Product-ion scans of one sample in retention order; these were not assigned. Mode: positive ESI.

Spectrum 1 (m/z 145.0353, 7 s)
strong (>30%): 122.0194 84.9599
medium (5-30%): 120.9809 102.9704 100.1122
weak (<5%): 99.0442 97.0077 56.9653

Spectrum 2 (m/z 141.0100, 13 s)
strong (>30%): 118.0349 100.0244
medium (5-30%): 136.0011 117.9905 101.0251 82.0139 58.9538
weak (<5%): 138.0004 130.0167 128.0193

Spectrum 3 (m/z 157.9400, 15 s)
strong (>30%): 136.0011 117.9905 64.0162
medium (5-30%): 99.9799 58.9538
weak (<5%): 141.0067 84.9598 58.0656

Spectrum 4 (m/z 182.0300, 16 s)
strong (>30%): 136.0012 117.9905
medium (5-30%): 159.0172 141.0066 137.0020 128.0194 118.9914 99.9799 58.9538
weak (<5%): 80.9481

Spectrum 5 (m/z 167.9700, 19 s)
strong (>30%): 128.0193 84.9599
medium (5-30%): 146.0299 143.9970 120.9809 118.0350 110.0088 105.0033 102.9703 100.0244 86.9927 64.0162
weak (<5%): 150.0645 149.0081 82.0139

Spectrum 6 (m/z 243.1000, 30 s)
strong (>30%): 127.0504
medium (5-30%): 117.0548 99.0442 81.0337
weak (<5%): 86.0967 73.0288 71.0495 70.0655 69.0339

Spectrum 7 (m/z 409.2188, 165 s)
strong (>30%): 409.2204
medium (5-30%): 109.0645
weak (<5%): 391.2107 213.0427 121.0643 119.0857 117.0698 113.0599 109.1014 95.0492 89.0600 86.0966 83.0497 81.0700 72.0812 71.0497 70.0653 69.0705

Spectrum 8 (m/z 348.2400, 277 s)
strong (>30%): 331.2648 160.1128 147.1046 131.0864 119.0860 107.0862 95.0859 93.0702 91.0546 81.0704 69.0704

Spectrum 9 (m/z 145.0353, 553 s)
strong (>30%): 122.0194 84.9599
medium (5-30%): 120.9810 102.9704
weak (<5%): 121.9663 99.0441 97.0078 56.9653

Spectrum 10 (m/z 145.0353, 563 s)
strong (>30%): 122.0194 84.9599
medium (5-30%): 120.9809 102.9704
weak (<5%): 121.9662 99.0441 97.0078 56.9653

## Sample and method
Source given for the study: environmental samples
Acquired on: Q Exactive
Preparation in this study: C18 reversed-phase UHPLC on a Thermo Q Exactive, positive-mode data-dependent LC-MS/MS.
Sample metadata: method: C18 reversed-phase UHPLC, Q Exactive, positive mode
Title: EMP 500 Metabolomics
